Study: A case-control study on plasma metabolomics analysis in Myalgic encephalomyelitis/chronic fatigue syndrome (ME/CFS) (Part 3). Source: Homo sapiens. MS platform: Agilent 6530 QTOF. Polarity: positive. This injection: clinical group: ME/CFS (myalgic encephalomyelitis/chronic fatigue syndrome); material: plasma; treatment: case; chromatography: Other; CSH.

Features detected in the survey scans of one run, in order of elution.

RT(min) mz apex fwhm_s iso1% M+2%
10.50 1053.621 3.1e3 5 - -
10.50 167.151 3.0e3 8 - -
10.50 964.726 2.9e3 3 89 -
10.50 281.261 2.4e3 3 - -
10.51 869.698 3.4e3 6 74 -
10.51 1055.618 3.2e3 6 49 -
10.51 922.738 3.2e3 4 - -
10.51 995.657 3.1e3 6 70 -
10.52 953.820 4.1e3 15 - -
10.52 941.815 2.5e3 12 - -
10.53 943.850 8.0e3 7 - -
10.53 135.084 7.3e3 23 - -
10.53 194.117 4.1e3 18 - -
10.53 230.141 3.8e3 5 - -
10.53 963.715 3.7e3 6 68 -
10.53 214.090 2.7e3 2 - -
10.53 912.798 4.9e3 14 - -
10.53 381.284 3.9e3 15 - -
10.53 978.831 2.7e3 9 - -
10.54 921.729 4.8e3 5 - -
10.54 236.167 4.7e3 12 - -
10.54 924.017 2.9e3 10 - -
10.54 134.096 2.6e3 4 - -
10.55 165.112 3.0e3 10 - -
10.55 923.737 2.5e3 4 - -
10.57 606.972 3.8e3 19 - -
10.57 560.951 2.7e3 14 - -
10.57 136.072 2.6e3 3 - -
10.58 269.252 2.3e3 5 - -
10.58 187.060 7.1e3 19 - -
10.59 242.223 4.5e3 6 - -
10.59 1424.392 4.4e3 6 112 -
10.59 435.321 4.4e3 18 - -
10.59 256.819 3.8e3 16 - -
10.59 606.977 3.5e3 11 - -
10.59 694.636 3.1e3 5 - -
10.59 440.221 2.7e3 6 - -
10.59 842.748 2.6e3 7 - -
10.59 254.240 2.5e3 8 - -
10.59 544.923 2.4e3 22 - -
10.59 200.073 2.3e3 11 - -
10.60 750.710 9.0e3 11 - -
10.60 810.753 5.4e3 11 68 -
10.60 737.701 4.9e3 5 - -
10.60 300.146 4.2e3 5 - -
10.60 722.680 3.4e3 8 64 -
10.60 708.664 3.1e3 9 52 -
10.60 894.846 3.0e3 5 - -
10.60 281.165 2.8e3 5 - -
10.60 217.107 2.4e3 2 - -
10.60 368.422 2.3e3 7 - -
10.60 198.180 2.3e3 11 - -
10.60 254.824 2.3e3 7 - -
10.60 323.194 2.1e3 5 - -
10.61 736.695 5.5e3 11 - -
10.61 1020.892 3.2e3 7 56 -
10.62 907.848 7.6e3 5 - -
10.62 383.355 2.9e3 3 - -
10.62 748.038 2.7e3 18 - -
10.62 881.816 2.5e3 3 - -
10.62 545.930 2.4e3 15 - -
10.63 751.713 5.1e3 6 - -
10.63 924.808 4.2e3 6 - -
10.63 371.357 3.1e3 8 - -
10.63 159.030 3.0e3 7 - -
10.63 712.694 2.7e3 7 - -
10.63 856.775 2.3e3 4 - -
10.63 680.637 4.7e3 8 64 -
10.63 238.211 4.0e3 11 - -
10.63 669.634 3.7e3 7 - -
10.64 738.711 4.9e3 7 62 -
10.64 724.696 3.7e3 6 71 -
10.64 344.231 2.2e3 11 - -
10.65 197.177 8.9e3 20 - -
10.65 751.719 4.0e3 9 - -
10.66 864.791 8.7e3 6 32 17
10.66 547.927 8.2e3 15 - -
10.66 300.149 5.3e3 7 - -
10.66 921.865 4.9e3 3 - -
10.66 867.747 4.0e3 6 55 30
10.66 166.101 2.1e3 5 - -
10.67 153.137 5.1e3 83 - -
10.67 905.783 4.5e3 4 - -
10.67 654.619 4.5e3 6 65 -
10.67 710.678 2.6e3 6 - -
10.68 275.276 3.7e3 54 - -
10.68 196.865 3.3e3 11 - -
10.68 752.562 3.1e3 24 - -
10.68 194.120 2.9e3 9 - -
10.68 198.860 2.5e3 11 - -
10.69 236.168 5.0e3 13 - -
10.69 931.800 4.5e3 3 - -
10.69 196.864 2.8e3 11 - -
10.69 265.145 2.8e3 14 - -
10.69 281.251 2.6e3 7 - -
10.69 450.361 2.2e3 9 - -
10.69 281.169 2.2e3 2 - -
10.70 566.947 3.5e3 27 - -
10.70 893.756 3.3e3 4 - -
10.70 275.272 2.6e3 4 - -
10.71 134.100 2.7e3 9 - -
10.71 1023.915 2.5e3 10 - -
10.72 915.817 5.2e3 5 - -
10.72 338.092 4.6e3 13 - -
10.72 559.949 4.0e3 79 - -
10.72 283.262 3.4e3 22 - -
10.72 952.833 9.1e3 12 - -
10.72 974.897 3.2e3 12 - -
10.72 199.173 3.0e3 20 - -
10.72 323.197 2.1e3 4 - -
10.73 453.228 7.8e3 15 22 -
10.73 390.284 2.4e3 3 - -
10.73 250.986 2.2e3 8 - -
10.73 126.107 2.2e3 14 - -
10.74 198.863 2.7e3 13 - -
10.74 536.911 2.6e3 11 - -
10.75 592.954 3.8e3 20 46 -
10.75 254.823 2.8e3 10 - -
10.75 778.599 2.6e3 17 - -
10.75 766.590 2.2e3 8 - -
10.76 909.863 4.5e3 6 - -
10.76 269.247 3.3e3 9 - -
10.76 254.244 3.3e3 11 - -
10.77 188.054 5.7e3 9 - -
10.77 551.928 4.4e3 20 - -
10.77 136.065 3.7e3 4 - -
10.77 778.737 3.1e3 2 - -
10.77 694.649 4.9e3 6 - -
10.77 338.095 4.8e3 3 - -
10.77 1022.909 3.0e3 10 - -
10.77 924.010 2.8e3 14 - -
10.78 982.878 5.1e3 5 70 -
10.78 968.858 4.4e3 3 74 -
10.78 252.227 4.1e3 17 - -
10.78 138.126 3.7e3 10 - -
10.78 520.884 2.7e3 19 - -
10.78 239.149 2.3e3 5 - -
10.80 167.149 2.9e3 5 - -
10.81 238.211 5.2e3 7 - -
10.81 548.934 2.8e3 8 - -
10.81 397.381 2.6e3 5 - -
10.82 893.837 5.5e3 7 - -
10.82 533.910 3.0e3 5 - -
10.82 178.121 2.9e3 10 - -
10.82 134.100 2.8e3 15 - -
10.82 829.725 2.7e3 3 - -
10.83 350.261 2.8e3 3 - -
10.83 830.731 2.7e3 8 - -
10.84 1498.419 4.3e3 4 - -
10.85 895.854 8.7e3 10 42 -
10.85 1499.419 7.0e3 4 89 95
10.85 1057.633 4.2e3 6 - -
10.85 914.815 3.7e3 14 - -
10.85 997.681 3.5e3 6 83 -
10.85 872.720 2.5e3 3 - -
10.86 368.276 5.0e3 8 - -
10.86 350.257 4.0e3 6 - -
10.86 652.624 3.4e3 5 - -
10.86 647.579 3.4e3 4 - -
10.86 937.891 2.9e3 8 - -
10.86 644.627 2.5e3 7 - -
10.86 368.428 2.5e3 6 - -
10.87 875.813 5.6e3 5 - -
10.87 281.165 5.1e3 7 - -
10.87 230.140 4.5e3 9 - -
10.87 188.058 4.1e3 5 - -
10.87 258.099 3.8e3 20 - -
10.87 913.708 3.7e3 5 - -
10.87 386.377 3.5e3 7 - -
10.87 165.114 3.2e3 14 - -
10.87 652.612 2.5e3 5 - -
10.87 892.832 8.3e3 6 - -
10.87 300.287 6.2e3 62 - -
10.87 999.683 3.8e3 6 - -
10.87 731.555 3.5e3 3 - -
10.87 1055.639 2.9e3 7 65 -
10.87 912.881 2.4e3 7 55 -
10.88 959.886 7.7e3 9 - -
10.88 663.458 6.5e3 10 61 -
10.88 242.122 6.2e3 12 - -
10.88 300.146 6.1e3 17 - -
10.88 965.735 4.9e3 6 - -
10.88 993.933 3.0e3 4 - -
10.88 910.806 2.7e3 4 - -
10.88 968.773 2.7e3 4 - -
10.88 690.578 2.5e3 4 - -
10.88 980.845 2.2e3 6 54 -
10.89 206.090 9.4e3 11 - -
10.89 689.565 4.8e3 7 - -
10.89 243.211 4.3e3 7 - -
10.89 923.747 4.3e3 6 75 -
10.89 313.290 3.0e3 3 - -
10.89 219.211 3.0e3 6 - -
10.89 338.238 2.8e3 8 - -
10.89 161.131 2.6e3 5 - -
10.89 261.148 2.5e3 11 - -
10.89 1056.638 2.2e3 5 - -
10.90 303.307 5.2e3 29 - -
10.90 731.547 4.1e3 7 51 -
10.90 135.112 3.3e3 3 - -
10.90 435.322 3.0e3 5 - -
10.90 285.260 2.4e3 4 - -
10.90 167.030 2.2e3 3 - -
10.90 338.232 2.2e3 10 - -
10.91 651.611 5.1e3 7 - -
10.91 943.845 4.4e3 7 - -
10.91 381.285 4.2e3 18 - -
10.91 999.929 3.9e3 5 - -
10.91 205.189 3.9e3 9 - -
10.91 737.699 3.5e3 6 - -
10.91 350.253 3.2e3 3 - -
10.91 725.704 2.7e3 7 - -
10.91 966.746 2.7e3 6 82 -
10.91 450.356 2.6e3 16 - -
10.91 740.716 2.4e3 2 - -
10.91 175.148 2.1e3 4 - -
10.92 150.026 4.6e3 9 - -
10.92 955.843 4.1e3 7 49 -
10.92 912.864 2.6e3 11 - -
10.92 159.031 2.4e3 3 - -
10.92 149.129 2.3e3 2 - -
10.92 695.648 7.2e3 8 71 -
10.92 647.574 3.3e3 3 - -
10.92 690.568 3.2e3 4 - -
10.93 480.396 8.6e3 14 - -
10.93 724.701 4.7e3 9 - -
10.93 838.784 4.5e3 9 - -
10.93 238.212 4.0e3 3 - -
10.93 353.250 2.5e3 15 - -
10.93 506.417 2.3e3 5 - -
10.94 368.271 4.0e3 14 - -
10.94 167.149 2.5e3 8 - -
10.95 413.266 8.1e3 16 - -
10.95 302.145 4.5e3 33 - -
10.95 724.695 4.5e3 4 - -
10.95 989.926 3.2e3 9 - -
10.95 924.024 2.8e3 4 - -
10.95 748.038 2.4e3 8 - -
10.95 494.410 2.2e3 13 - -
10.96 712.694 5.8e3 5 57 -
10.96 710.683 5.5e3 9 59 -
10.96 999.913 3.7e3 5 65 -
10.96 436.332 2.2e3 7 - -
10.97 726.706 5.3e3 4 - -
10.97 862.779 3.1e3 7 82 -
10.97 136.065 2.7e3 10 - -
10.97 698.677 2.5e3 3 - -
10.97 252.230 2.4e3 2 - -
10.97 984.889 2.1e3 8 - -
10.97 520.888 2.7e3 10 - -
10.97 752.559 2.7e3 4 - -
10.97 579.290 2.3e3 4 - -
10.98 535.912 5.3e3 23 29 -
10.98 187.062 4.7e3 6 - -
10.98 1012.929 3.9e3 4 52 -
10.98 440.213 3.2e3 6 - -
10.98 839.788 2.9e3 11 43 -
10.99 1000.924 2.5e3 10 - -
11.01 910.859 4.3e3 6 - -
11.02 975.916 6.1e3 8 - -
11.02 551.931 3.7e3 13 - -
11.02 533.906 3.6e3 36 - -
11.02 943.922 3.0e3 7 - -
11.02 252.224 2.9e3 6 - -
11.02 140.903 2.6e3 37 - -
11.02 898.851 4.7e3 6 37 -
11.02 909.854 2.4e3 10 - -
11.03 956.931 5.3e3 5 - -
11.03 238.212 3.9e3 5 - -
11.03 893.816 2.7e3 9 - -
11.04 532.901 5.6e3 19 - -
11.04 909.868 2.3e3 7 - -
11.04 344.237 2.2e3 4 - -
11.05 938.904 6.9e3 6 - -
11.05 952.916 5.0e3 5 - -
11.05 913.880 3.8e3 6 - -
11.05 269.250 3.1e3 3 - -
11.05 383.358 2.6e3 6 - -
11.06 135.084 6.6e3 47 - -
11.06 165.111 3.2e3 16 - -
11.06 494.411 2.3e3 17 - -
11.06 140.903 2.2e3 9 - -
11.06 924.876 2.2e3 4 - -
11.07 566.944 4.3e3 48 - -
11.07 302.144 3.8e3 5 - -
11.07 916.834 3.7e3 9 - -
11.07 545.927 2.2e3 11 - -
11.07 228.106 5.1e3 46 - -
11.07 548.927 4.3e3 22 - -
11.07 194.118 3.6e3 19 - -
11.07 752.566 2.8e3 30 - -
11.07 436.327 2.6e3 8 - -
11.07 1573.426 2.4e3 5 - -
11.07 778.591 2.2e3 7 - -
11.08 1574.421 4.4e3 5 71 63
11.08 928.837 4.4e3 11 - -
11.08 606.970 3.5e3 5 - -
11.08 134.100 2.8e3 11 - -
11.08 544.921 2.3e3 13 - -
11.09 390.285 3.3e3 18 - -
11.09 275.276 2.9e3 22 - -
11.09 712.689 2.7e3 9 - -
11.10 426.200 5.7e3 42 - -
11.10 136.066 3.3e3 5 - -
11.10 923.873 2.7e3 3 - -
11.10 684.653 2.3e3 5 - -
11.11 726.709 5.5e3 8 49 -
11.11 300.144 5.0e3 4 - -
11.11 740.723 4.7e3 7 - -
11.11 238.209 3.9e3 12 - -
11.11 138.126 3.8e3 30 - -
11.11 550.628 3.6e3 37 - -
11.11 199.174 2.8e3 10 - -
11.11 698.672 2.5e3 6 - -
11.11 683.648 2.3e3 5 - -
11.12 371.356 2.9e3 6 - -
11.12 666.619 2.4e3 6 - -
11.13 252.225 3.6e3 10 - -
11.13 741.732 2.5e3 6 - -
11.13 159.027 2.3e3 5 - -
11.13 545.934 2.1e3 3 - -
11.14 214.090 2.2e3 9 - -
11.15 435.319 3.9e3 15 - -
11.15 352.108 2.4e3 13 - -
11.16 255.236 8.5e3 42 - -
11.16 937.893 5.4e3 11 - -
11.16 454.233 2.7e3 19 - -
11.16 895.844 2.3e3 4 - -
11.17 187.060 7.2e3 45 - -
11.17 656.635 2.6e3 6 - -
11.17 269.246 3.7e3 4 - -
11.17 250.988 2.5e3 17 - -
11.17 954.850 2.4e3 3 - -
11.19 551.926 4.4e3 15 - -
11.19 254.241 3.7e3 6 - -
11.19 381.282 3.3e3 6 - -
11.19 544.927 2.5e3 2 - -
11.20 242.122 3.5e3 3 - -
11.20 205.187 2.3e3 12 - -
11.21 242.224 5.3e3 42 - -
11.21 165.113 2.9e3 16 - -
11.21 936.891 8.8e3 11 - -
11.21 199.172 3.3e3 5 - -
11.22 920.862 6.7e3 6 - -
11.22 908.857 4.2e3 9 - -
11.22 560.956 2.8e3 6 - -
11.22 281.165 2.7e3 20 - -
11.23 934.876 8.6e3 7 82 -
11.23 947.881 5.6e3 7 - -
11.23 381.286 3.2e3 22 - -
11.23 520.885 2.5e3 9 - -
11.23 246.238 2.2e3 8 - -
11.24 883.773 8.9e3 6 62 22
11.24 144.173 7.1e3 3 19 -
11.24 1002.939 2.8e3 10 - -
11.24 414.268 2.3e3 8 - -
11.25 1014.939 3.4e3 8 92 -
11.25 991.940 3.4e3 9 - -
11.25 748.038 2.5e3 25 - -
11.25 778.591 2.4e3 7 - -
11.25 545.928 2.4e3 4 - -
11.26 938.892 2.7e3 12 - -
11.26 536.912 2.3e3 14 - -
11.26 607.969 2.2e3 7 - -
11.27 990.932 9.4e3 7 - -
11.27 197.177 8.9e3 45 - -
11.27 1000.922 5.5e3 10 89 -
11.27 951.902 3.5e3 7 - -
11.27 965.913 3.0e3 8 - -
11.27 925.768 2.6e3 4 58 -
11.27 707.666 2.6e3 5 - -
11.27 957.864 2.2e3 6 - -
11.28 907.842 8.6e3 7 - -
11.28 946.877 8.2e3 7 - -
11.28 242.119 3.4e3 6 - -
11.28 254.823 3.0e3 10 - -
11.28 393.284 2.4e3 6 - -
11.28 1650.446 2.2e3 4 - -
11.29 198.861 2.9e3 28 - -
11.29 593.955 2.2e3 5 - -
11.30 933.859 4.3e3 11 - -
11.30 258.098 2.7e3 5 - -
11.30 230.137 2.7e3 3 - -
11.30 209.238 2.2e3 6 - -
11.31 352.107 2.5e3 8 - -
11.31 544.921 2.1e3 23 - -
11.31 269.251 2.9e3 4 - -
11.31 250.988 2.2e3 3 - -
11.32 755.740 4.1e3 6 - -
11.32 194.118 3.4e3 15 - -
11.32 780.750 2.8e3 8 - -
11.32 697.665 2.8e3 6 - -
11.32 450.355 2.5e3 6 - -
11.33 138.906 5.1e3 19 - -
11.33 302.145 4.2e3 18 - -
11.33 238.213 3.8e3 7 - -
11.33 712.695 3.7e3 6 - -
11.33 725.688 3.0e3 6 - -
11.33 414.269 2.2e3 8 - -
11.34 670.644 3.2e3 3 - -
